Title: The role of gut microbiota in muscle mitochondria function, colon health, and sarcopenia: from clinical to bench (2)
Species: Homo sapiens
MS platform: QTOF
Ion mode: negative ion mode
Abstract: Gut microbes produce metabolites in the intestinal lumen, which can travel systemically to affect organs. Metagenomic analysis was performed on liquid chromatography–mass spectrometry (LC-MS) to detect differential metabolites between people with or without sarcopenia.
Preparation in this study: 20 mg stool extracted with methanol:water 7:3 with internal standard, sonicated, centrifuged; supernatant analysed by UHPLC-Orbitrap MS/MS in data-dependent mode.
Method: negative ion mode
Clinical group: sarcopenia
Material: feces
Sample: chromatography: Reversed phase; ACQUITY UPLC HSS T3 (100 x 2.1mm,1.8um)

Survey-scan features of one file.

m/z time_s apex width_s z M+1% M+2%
201.025 41 8.8e3 4 1 17 13
145.098 41 6.6e3 6 1 6 -
156.991 42 3.2e4 2 - - -
141.017 42 1.6e4 3 1 4 -
59.015 42 1.3e4 3 - - -
352.944 42 3.1e3 2 - - -
243.075 42 2.7e3 4 - - -
450.920 42 2.5e3 2 - - -
159.966 42 2.5e3 3 - - -
434.947 42 2.0e3 2 - - -
980.014 42 1.9e3 10 1 22 -
336.970 42 1.8e3 2 - - -
299.003 42 1.7e3 3 - - -
494.956 42 1.5e3 2 - - -
158.989 42 1.4e3 3 - - -
396.979 42 1.6e3 3 - - -
330.869 43 4.1e3 2 - - -
428.846 43 1.7e3 2 - - -
314.896 43 1.6e3 2 - - -
307.151 43 1.5e3 5 - - -
96.961 43 2.1e5 2 - - -
79.958 43 7.9e3 3 - - -
98.957 43 4.9e3 2 - - -
308.795 43 3.4e3 2 - - -
232.891 43 2.7e3 2 - - -
178.951 43 1.7e3 2 - - -
194.937 43 1.7e3 2 - - -
406.772 43 1.4e3 2 - - -
78.959 44 2.0e4 2 - - -
132.031 44 6.9e3 3 - - -
104.036 44 1.6e3 4 - - -
193.035 44 1.6e3 2 - - -
146.046 45 5.8e4 2 1 4 -
102.056 45 1.2e4 2 1 4 -
88.041 45 5.8e3 3 - - -
339.093 45 4.5e3 3 1 13 -
287.077 45 3.9e3 2 - - -
185.022 45 2.6e3 2 - - -
341.109 45 2.6e3 3 - - -
110.985 45 1.9e3 3 - - -
120.064 45 9.3e3 3 1 6 -
131.082 45 2.9e3 5 - - -
174.088 45 2.3e3 5 - - -
139.007 45 2.1e3 2 - - -
132.947 45 1.7e3 3 - - -
118.051 45 1.5e3 6 - - -
184.002 46 8.4e3 3 - - -
217.003 46 2.2e3 7 - - -
281.978 46 3.4e3 2 - - -
218.040 46 1.5e3 3 - - -
159.966 46 1.4e3 2 - - -
156.991 47 4.2e4 3 1 3 4
59.015 47 1.6e4 3 - - -
141.017 47 1.1e4 3 1 4 -
450.921 47 4.8e3 2 - - -
352.945 47 4.6e3 2 - - -
548.898 47 2.3e3 2 - - -
434.947 47 1.6e3 2 - - -
254.968 47 1.6e3 2 - - -
183.126 48 1.7e3 2 - - -
317.146 48 1.6e3 8 - - -
481.095 48 1.4e3 2 - - -
114.056 48 7.4e3 2 1 6 -
89.025 48 3.8e3 6 - - -
253.093 48 3.3e3 2 - - -
101.025 48 3.0e3 5 - - -
325.112 48 2.7e3 3 - - -
119.035 48 2.1e3 3 - - -
159.078 48 1.9e3 4 - - -
100.041 48 1.9e3 2 - - -
71.014 48 1.7e3 5 - - -
323.098 49 2.9e4 4 1 9 -
113.025 49 3.5e3 5 - - -
274.104 49 2.3e3 2 - - -
179.056 49 2.0e3 7 - - -
433.182 49 1.9e3 2 1 21 -
318.130 49 1.9e3 2 - - -
173.093 49 1.9e3 2 - - -
169.061 49 1.8e3 2 - - -
187.108 49 1.7e3 3 - - -
444.168 49 1.6e3 2 - - -
143.036 49 1.4e3 6 - - -
383.119 49 6.2e3 3 1 17 -
172.062 49 6.1e3 2 - - -
470.150 49 4.9e3 2 1 17 -
158.046 49 3.4e3 2 - - -
260.078 49 2.9e3 3 - - -
221.067 49 2.6e3 4 - - -
132.031 49 2.4e3 2 - - -
437.090 49 2.1e3 6 - - -
200.056 49 2.0e3 5 - - -
203.066 49 1.7e3 2 - - -
174.041 50 2.4e4 2 1 7 -
116.072 50 5.6e3 3 - - -
130.051 50 5.3e3 2 - - -
359.075 50 1.8e4 3 1 10 26
287.077 50 9.4e3 4 - - -
251.077 50 6.4e3 4 1 10 -
290.088 50 5.8e3 4 1 12 -
339.092 50 4.3e3 3 1 13 -
115.004 50 4.2e3 3 - - -
177.040 50 3.6e3 3 - - -
421.071 50 3.2e3 4 1 15 -
191.056 50 2.4e3 4 - - -
485.150 50 2.1e3 4 1 31 26
85.030 50 1.7e3 8 - - -
521.126 50 1.6e3 3 1 22 43
647.202 50 1.6e3 3 1 29 -
305.088 51 1.4e4 3 1 11 -
133.015 51 8.1e3 3 - - -
128.036 51 5.9e3 5 1 5 -
249.061 51 5.0e3 4 1 11 -
233.066 51 4.3e3 4 1 12 -
184.073 51 4.0e3 2 - - -
341.064 51 3.7e3 3 - - -
287.054 51 2.9e3 3 - - -
163.061 51 2.8e3 3 - - -
140.083 51 2.6e3 2 - - -
128.072 51 2.6e3 3 - - -
467.139 51 2.1e3 4 1 26 -
343.076 51 2.0e3 3 - - -
215.056 51 1.9e3 6 - - -
132.067 51 1.9e3 3 - - -
175.070 51 1.9e3 2 - - -
307.103 51 1.8e3 4 - - -
313.140 51 1.8e3 2 - - -
235.082 51 1.8e3 4 - - -
293.087 51 1.8e3 4 1 20 -
321.082 51 1.6e3 3 - - -
185.022 51 1.5e3 3 - - -
277.092 51 1.5e3 3 - - -
503.117 51 1.5e3 3 - - -
231.051 51 1.4e3 3 - - -
161.045 51 7.4e3 4 - - -
87.009 51 6.5e3 3 - - -
147.030 51 2.7e3 2 - - -
111.020 51 2.6e3 5 - - -
139.007 51 2.1e3 3 - - -
275.078 51 1.4e3 4 - - -
188.056 52 2.8e4 2 1 6 -
386.094 52 9.9e3 5 1 13 -
144.066 52 2.9e3 3 - - -
368.083 52 2.8e3 6 1 20 -
197.067 52 1.7e3 4 - - -
217.003 53 2.3e3 3 - - -
151.026 54 5.4e3 6 - - -
122.025 55 1.5e3 5 - - -
78.035 56 1.5e3 4 - - -
194.928 56 1.4e3 7 - - -
78.960 56 1.4e4 17 - - -
93.046 65 1.6e3 2 - - -
219.847 65 1.5e3 3 - - -
197.808 65 5.5e3 2 - - -
195.811 65 5.2e3 2 - - -
160.842 65 4.3e3 2 - - -
162.839 65 3.6e3 2 - - -
199.805 65 2.9e3 2 - - -
96.961 67 2.1e5 5 - - -
79.958 67 9.8e3 5 - - -
386.093 67 6.3e3 3 1 13 9
98.957 67 5.2e3 6 - - -
421.066 67 2.7e3 3 1 16 -
197.068 67 2.2e3 3 - - -
530.135 67 1.6e3 4 - - -
188.056 67 4.3e4 2 1 5 -
368.083 67 6.2e3 3 1 14 -
323.098 67 6.1e3 3 1 15 -
122.025 67 5.5e3 2 - - -
78.035 67 5.5e3 2 - - -
305.087 67 4.7e3 3 1 15 -
61.989 67 4.4e3 4 - - -
135.031 67 3.4e3 2 - - -
128.036 67 3.1e3 3 - - -
313.140 67 3.1e3 3 - - -
180.067 67 3.0e3 3 1 13 -
341.064 67 2.9e3 3 1 15 35
111.020 67 2.9e3 3 - - -
403.055 67 2.5e3 3 1 16 -
565.107 67 2.4e3 3 1 21 19
187.072 67 2.0e3 3 - - -
233.066 67 1.8e3 3 - - -
167.022 67 1.7e3 2 - - -
214.072 67 1.7e3 3 - - -
143.046 67 1.5e3 2 - - -
583.117 67 1.5e3 3 - - -
144.066 68 3.9e3 2 - - -
102.056 68 1.7e3 3 - - -
89.025 68 1.6e3 3 - - -
151.027 68 5.2e4 3 1 3 -
108.021 68 2.5e3 3 - - -
243.062 69 2.8e3 3 - - -
306.058 69 2.0e3 3 - - -
279.038 69 1.8e3 3 - - -
157.061 69 2.7e3 3 - - -
168.047 70 1.8e3 3 - - -
130.088 72 2.6e4 3 1 6 -
175.025 72 1.2e4 3 1 5 -
157.014 72 5.7e3 4 1 8 -
87.045 72 1.6e3 5 - - -
121.045 74 4.3e4 4 1 3 1
